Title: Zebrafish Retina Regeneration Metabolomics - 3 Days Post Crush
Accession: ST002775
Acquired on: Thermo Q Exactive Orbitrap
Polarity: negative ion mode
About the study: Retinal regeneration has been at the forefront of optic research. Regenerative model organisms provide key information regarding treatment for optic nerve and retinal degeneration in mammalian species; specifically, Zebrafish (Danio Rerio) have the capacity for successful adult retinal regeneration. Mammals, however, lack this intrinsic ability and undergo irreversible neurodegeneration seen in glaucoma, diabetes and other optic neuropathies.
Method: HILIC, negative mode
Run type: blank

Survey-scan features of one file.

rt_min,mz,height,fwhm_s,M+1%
3.55,264.161,3.8e4,30,-
3.55,167.065,3.5e4,43,-
3.55,155.004,3.4e4,6,-
3.55,212.928,3.1e4,6,-
3.57,196.895,6.4e4,84,-
3.57,116.915,5.7e4,17,-
3.57,234.843,5.7e4,107,-
3.57,208.825,5.0e4,101,-
3.57,128.034,3.7e4,50,-
3.57,139.051,3.3e4,14,-
3.57,133.040,2.7e4,7,-
3.59,117.932,7.7e4,14,-
3.59,178.844,5.3e4,17,-
3.60,116.021,2.8e4,10,-
3.62,180.956,8.4e4,83,-
3.62,264.951,3.3e4,14,-
3.62,149.060,3.2e4,30,-
3.62,214.880,2.7e4,12,-
3.62,177.884,2.6e4,8,-
3.64,162.933,6.2e4,9,-
3.64,112.922,4.2e4,52,-
3.64,194.111,3.6e4,35,-
3.67,169.833,2.1e5,55,-
3.67,132.056,4.2e4,101,-
3.67,141.020,3.6e4,13,-
3.69,368.862,3.4e4,25,-
3.69,188.884,3.4e4,12,-
3.69,162.103,2.8e4,12,-
3.69,199.926,2.5e4,10,-
3.71,155.874,9.8e4,47,-
3.71,140.025,4.4e4,140,-
3.71,257.975,3.7e4,25,-
3.71,273.892,3.4e4,7,-
3.71,143.034,3.0e4,6,-
3.73,290.805,4.1e4,62,-
3.73,186.158,3.6e4,86,-
3.73,183.102,3.2e4,16,-
3.73,159.893,3.2e4,13,-
3.74,352.848,3.7e4,20,-
3.74,170.091,3.3e4,18,-
3.74,212.887,2.9e4,6,-
3.76,171.832,9.2e4,65,-
3.76,334.939,3.7e4,20,-
3.76,112.998,3.0e4,7,-
3.76,135.056,3.0e4,26,-
3.76,212.880,2.9e4,13,-
3.76,110.035,2.6e4,12,-
3.78,69.008,3.8e4,45,-
3.78,182.955,3.5e4,13,-
3.80,580.452,5.9e4,4,-
3.80,144.866,4.2e4,15,-
3.80,605.500,3.6e4,4,-
3.80,398.900,3.3e4,5,-
3.80,370.924,3.0e4,6,-
3.80,127.049,3.0e4,10,-
3.80,170.996,2.6e4,9,-
3.80,298.356,2.5e4,12,-
3.81,111.030,2.8e4,13,-
3.83,250.084,4.8e4,26,-
3.85,175.001,1.1e5,66,-
3.85,179.902,3.5e4,7,-
3.87,334.798,1.8e5,96,-
3.87,342.799,1.1e5,83,-
3.87,154.880,1.1e5,28,-
3.87,212.839,8.0e4,14,-
3.87,236.919,7.6e4,36,-
3.87,264.951,4.2e4,19,-
3.87,220.801,3.2e4,7,-
3.87,142.040,2.9e4,13,-
3.87,221.799,2.8e4,7,-
3.88,239.913,1.9e5,41,-
3.88,198.954,1.9e5,35,-
3.88,153.868,1.8e5,13,-
3.88,252.942,1.6e5,34,-
3.88,255.823,1.5e5,14,-
3.88,176.961,1.4e5,23,-
3.88,210.842,1.3e5,40,-
3.88,257.820,1.2e5,13,-
3.88,268.802,1.2e5,28,-
3.88,208.845,1.2e5,18,-
3.88,339.797,1.2e5,102,-
3.88,155.865,1.1e5,13,-
3.88,270.799,9.3e4,14,-
3.88,96.921,7.9e4,55,-
3.88,266.805,7.1e4,22,-
3.88,254.939,5.9e4,37,-
3.88,314.897,5.0e4,49,-
3.88,259.817,5.0e4,26,-
3.88,240.910,4.2e4,18,-
3.88,223.796,3.9e4,9,-
3.88,108.901,3.7e4,50,-
3.90,142.924,9.6e4,41,-
3.90,131.956,5.2e4,61,-
3.90,341.797,4.9e4,103,-
3.90,191.092,4.5e4,72,-
3.90,197.958,4.2e4,36,-
3.90,218.858,4.1e4,30,-
3.90,204.942,3.9e4,28,-
3.90,222.798,3.9e4,6,-
3.90,139.051,3.5e4,15,-
3.90,180.859,3.3e4,9,-
3.92,168.832,1.2e5,40,-
3.92,147.029,6.3e4,47,-
3.92,329.924,6.3e4,38,-
3.92,251.946,4.3e4,30,-
3.92,194.910,4.2e4,18,-
3.92,172.832,3.6e4,27,-
3.92,335.798,3.1e4,23,-
3.94,330.920,2.0e5,41,25
3.94,337.797,1.9e5,108,-
3.94,275.037,4.8e4,72,-
3.94,132.946,4.0e4,19,-
3.94,197.903,3.0e4,16,-
3.94,99.044,2.8e4,5,-
3.95,121.030,9.2e4,46,-
3.95,295.832,8.5e4,64,-
3.95,208.146,7.1e4,7,-
3.95,171.830,5.4e4,87,-
3.95,176.895,4.6e4,31,-
3.95,141.019,4.2e4,16,-
3.95,157.872,4.1e4,15,-
3.95,212.887,4.0e4,31,-
3.95,215.860,3.1e4,9,-
3.95,130.058,3.0e4,7,-
3.95,100.003,2.9e4,10,-
3.97,132.923,2.0e5,10,-
3.97,134.897,8.3e4,27,-
3.97,169.835,5.3e4,53,-
3.97,143.034,3.8e4,9,-
3.97,138.859,3.7e4,35,-
3.97,276.979,3.6e4,16,-
3.97,125.035,3.6e4,16,-
3.99,160.939,1.2e5,41,-
3.99,173.968,7.6e4,25,-
3.99,394.868,5.6e4,44,-
3.99,238.917,3.9e4,34,-
3.99,150.067,3.6e4,20,-
3.99,274.881,2.8e4,5,-
3.99,247.171,2.8e4,7,-
4.01,315.895,1.8e5,48,-
4.01,258.922,6.6e4,41,-
4.01,312.909,4.3e4,34,-
4.01,158.910,4.2e4,22,-
4.01,374.856,3.7e4,12,-
4.01,137.990,3.6e4,35,-
4.01,127.873,3.3e4,39,-
4.01,292.838,3.3e4,7,-
4.01,112.998,2.9e4,10,-
4.01,163.040,2.9e4,16,-
4.01,159.845,2.8e4,20,-
4.02,117.932,6.1e4,27,-
4.02,156.925,5.8e4,55,-
4.02,188.884,4.7e4,21,-
4.02,110.984,3.9e4,96,-
4.02,221.082,2.9e4,26,-
4.02,141.020,2.8e4,10,-
4.04,150.042,1.9e5,5,-
4.04,162.933,1.3e5,29,-
4.04,157.944,5.0e4,38,-
4.04,205.160,3.1e4,15,-
4.06,138.987,1.4e5,51,-
4.06,213.926,1.3e5,39,-
4.06,294.988,9.2e4,17,-
4.06,287.970,6.4e4,14,-
4.06,236.905,4.2e4,8,-
4.08,136.862,1.9e5,79,-
4.08,322.023,1.4e5,13,-
4.08,196.910,1.3e5,50,-
4.08,270.943,1.2e5,19,-
4.08,346.068,1.2e5,18,-
4.08,292.881,7.2e4,38,-
4.08,324.020,4.4e4,22,-
4.08,403.982,3.5e4,8,-
4.09,186.887,8.4e4,43,-
4.09,276.932,7.6e4,45,-
4.09,272.941,5.2e4,27,-
4.09,170.090,3.3e4,13,-
4.11,267.850,3.0e4,12,-
4.13,267.074,7.8e4,17,-
4.13,146.035,2.9e4,13,-
4.15,332.917,9.3e4,38,-
4.15,161.842,3.8e4,27,-
4.15,174.828,3.6e4,23,-
4.15,194.111,3.1e4,10,-
4.16,189.861,1.7e5,60,-
4.16,173.829,3.7e4,57,-
4.16,182.955,3.5e4,21,-
4.18,215.877,8.3e4,60,-
4.18,320.063,4.2e4,58,-
4.18,162.019,3.4e4,37,-
4.20,132.923,1.8e5,9,-
4.20,193.854,5.3e4,55,-
4.20,139.051,3.5e4,4,-
4.20,264.161,3.5e4,18,-
4.20,161.937,2.8e4,7,-
4.20,136.040,2.5e4,6,-
4.22,325.820,3.9e4,30,-
4.22,237.972,3.3e4,9,-
4.22,247.171,2.6e4,12,-
4.23,191.859,1.0e5,51,-
4.23,170.091,5.3e4,20,-
4.23,269.213,4.2e4,9,-
4.23,165.055,3.8e4,49,-
4.23,196.025,3.8e4,17,-
4.23,160.892,2.7e4,17,-
4.25,154.928,1.2e5,73,-
4.25,315.834,7.0e4,36,-
4.25,317.831,5.1e4,60,-
4.27,132.923,1.5e5,26,-
4.27,191.856,5.7e4,59,-
4.27,313.900,3.3e4,17,-
4.27,142.040,3.2e4,31,-
4.27,130.058,2.7e4,6,-
4.27,134.046,2.5e4,7,-
4.29,104.024,2.0e5,144,-
4.29,196.904,1.5e5,47,-
4.29,170.082,1.4e5,53,-
4.29,350.851,1.1e5,38,-
4.29,209.788,8.5e4,35,-
4.29,162.933,7.4e4,5,-
4.29,207.790,7.3e4,26,-
4.29,216.881,5.5e4,66,-
4.29,214.880,3.5e4,13,-
4.29,138.889,3.4e4,8,-
4.30,213.880,2.2e5,57,-
4.30,96.969,1.7e5,84,-
4.30,188.884,4.9e4,9,-
4.30,247.797,3.8e4,37,-
4.32,189.882,1.1e5,46,-
4.32,290.884,1.0e5,35,-
4.34,197.903,2.9e4,7,-
4.35,187.885,1.7e5,45,-
4.35,265.853,8.4e4,46,-
4.35,162.933,6.3e4,8,-
4.35,144.056,6.2e4,150,-
4.35,352.848,5.0e4,35,-
4.35,174.829,4.2e4,14,-
4.35,188.884,3.6e4,14,-
4.35,205.160,3.2e4,31,-
4.35,201.113,3.0e4,7,-
4.35,130.868,2.9e4,7,-
4.37,141.967,7.9e4,25,-
4.37,293.933,6.4e4,62,-
4.37,379.253,3.2e4,35,-
4.37,247.896,3.2e4,42,-
4.39,170.833,1.8e5,41,-
4.39,169.831,1.3e5,30,-
4.39,392.907,8.6e4,42,-
4.39,294.889,6.4e4,27,-
4.39,172.832,4.4e4,14,-
4.39,128.871,4.3e4,34,-
4.39,132.056,3.8e4,26,-
4.39,135.970,3.4e4,41,-
4.39,332.885,2.7e4,6,-
4.41,168.890,1.7e5,32,-
4.41,168.836,1.0e5,53,-
4.41,172.830,9.4e4,50,-
4.41,144.866,8.5e4,21,-
4.41,398.900,6.8e4,20,-
4.41,209.823,6.1e4,37,-
4.41,245.800,5.3e4,69,-
4.41,410.818,5.0e4,46,-
4.41,211.785,4.7e4,34,-
4.41,267.850,4.0e4,24,-
4.41,156.921,2.9e4,8,-
4.41,69.008,2.8e4,21,-
4.42,314.929,1.6e5,35,-
4.42,336.899,1.1e5,44,-
4.42,264.855,6.3e4,60,-
4.42,116.079,5.4e4,229,-
4.42,310.957,5.4e4,41,-
4.42,146.863,5.2e4,23,-
4.42,269.213,3.7e4,83,-
4.42,182.955,3.6e4,22,-
4.42,277.182,3.4e4,5,-
4.42,320.063,3.0e4,20,-
4.44,154.062,2.0e5,64,-
4.44,234.922,1.6e5,38,-
4.44,374.896,1.4e5,29,-
4.44,174.947,1.2e5,50,-
4.44,170.887,1.1e5,31,-
4.44,334.939,1.1e5,23,-
4.44,293.892,9.9e4,28,-
4.44,512.840,5.7e4,27,-
4.44,370.924,5.1e4,43,-
4.44,212.880,4.7e4,26,-
4.44,494.830,3.4e4,5,-
4.44,470.829,3.4e4,6,-
4.44,105.045,3.3e4,21,-
4.46,256.962,1.7e5,26,-
4.46,312.900,1.4e5,28,-
4.46,434.863,1.1e5,41,31
4.46,140.011,8.1e4,69,-
4.46,368.862,4.1e4,34,-
4.46,427.842,4.0e4,9,-
4.48,293.946,4.9e4,21,-
4.48,155.005,4.3e4,49,-
4.48,194.111,3.7e4,45,-
4.48,335.903,3.4e4,28,-
4.48,221.082,3.2e4,16,-
4.49,230.917,5.0e4,22,-
4.49,133.040,3.9e4,20,-
4.49,146.035,3.1e4,25,-
4.49,137.990,2.8e4,10,-
4.51,314.931,2.1e5,13,-
4.51,250.982,2.1e5,15,-
4.51,286.001,2.0e5,14,-
4.51,122.035,1.4e5,144,-
4.51,428.839,1.3e5,13,-
4.51,165.022,1.3e5,9,-
4.51,265.076,1.2e5,14,-
4.51,346.880,1.2e5,13,-
4.51,212.929,1.2e5,14,-
4.51,196.025,1.1e5,13,-
4.51,294.988,1.1e5,5,-
4.51,346.068,1.1e5,6,-
4.51,268.902,1.0e5,15,-
4.51,289.994,9.1e4,12,-
4.51,312.014,8.9e4,5,-
4.51,442.868,7.5e4,13,-
4.51,120.016,7.0e4,12,-
4.51,290.907,5.6e4,13,-
4.51,222.044,5.1e4,9,-
4.51,148.051,5.1e4,136,-
4.51,117.000,5.1e4,4,-
4.51,139.051,4.0e4,24,-
4.51,231.088,3.1e4,8,-
4.51,164.035,3.1e4,12,-
4.51,242.080,2.9e4,10,-
4.51,344.871,2.8e4,6,-
4.51,298.356,2.5e4,7,-
4.51,162.067,2.4e4,9,-
4.53,196.994,2.1e5,15,-
4.53,156.912,1.3e5,21,-
4.53,218.964,1.2e5,14,-
4.53,157.005,1.2e5,99,-
4.53,446.850,1.0e5,13,37
4.53,87.019,9.1e4,14,-
4.53,192.955,8.5e4,6,-
4.53,180.037,6.9e4,10,-
4.53,162.077,6.8e4,6,-
4.53,197.049,6.2e4,10,-
4.53,137.046,4.9e4,8,-
4.53,179.997,4.8e4,18,-
4.53,112.922,4.8e4,21,-
4.53,137.027,4.7e4,6,-
4.53,125.035,4.7e4,29,-
4.53,150.067,3.7e4,25,-
4.53,134.046,3.5e4,13,-
4.53,337.899,2.7e4,9,-
4.53,254.883,2.6e4,8,-
4.53,113.035,2.5e4,9,-
4.55,68.013,1.1e5,40,-
4.55,158.910,4.7e4,10,-
4.55,143.034,3.1e4,17,-
4.55,240.946,3.0e4,12,-
4.55,102.956,3.0e4,13,-
4.55,126.019,3.0e4,9,-
4.55,136.936,2.6e4,12,-
4.56,259.972,5.4e4,14,-
4.56,270.004,4.1e4,59,-
4.56,396.932,3.2e4,22,-
4.56,138.030,2.6e4,8,-
4.58,366.887,1.5e5,13,22
4.58,328.960,8.0e4,13,-
4.58,391.910,4.8e4,13,-
4.58,444.865,3.5e4,10,-
4.58,191.092,3.4e4,42,-
4.58,252.925,2.7e4,9,-
4.58,232.976,2.7e4,13,-
4.60,369.872,1.1e5,13,-
4.60,258.975,7.2e4,14,-
4.60,278.001,6.2e4,14,-
4.60,429.839,5.9e4,12,-
4.60,430.837,4.6e4,12,-
4.60,76.969,4.0e4,27,-
4.60,317.942,3.8e4,13,-
4.60,330.957,3.7e4,12,-
4.60,155.946,2.9e4,8,-
4.60,413.930,2.9e4,10,-
4.60,200.119,2.5e4,9,-
4.62,332.942,4.4e4,12,-
4.62,264.161,3.6e4,48,-
4.62,129.022,2.8e4,12,-
4.63,315.928,4.5e4,21,-
4.63,348.877,4.4e4,13,-
4.63,448.847,4.1e4,10,-
4.63,92.024,3.6e4,21,-
4.63,139.003,3.2e4,55,-
4.63,135.019,3.2e4,15,-
4.63,234.929,3.1e4,17,-
4.63,101.980,3.0e4,9,-
4.63,228.205,2.2e4,6,-
4.65,170.091,1.2e5,14,-
4.65,349.864,8.9e4,65,-
4.65,252.979,8.3e4,14,-
4.65,352.859,7.2e4,15,-
4.65,300.022,6.3e4,14,-
4.65,234.959,4.6e4,13,-
4.65,130.095,4.3e4,38,-
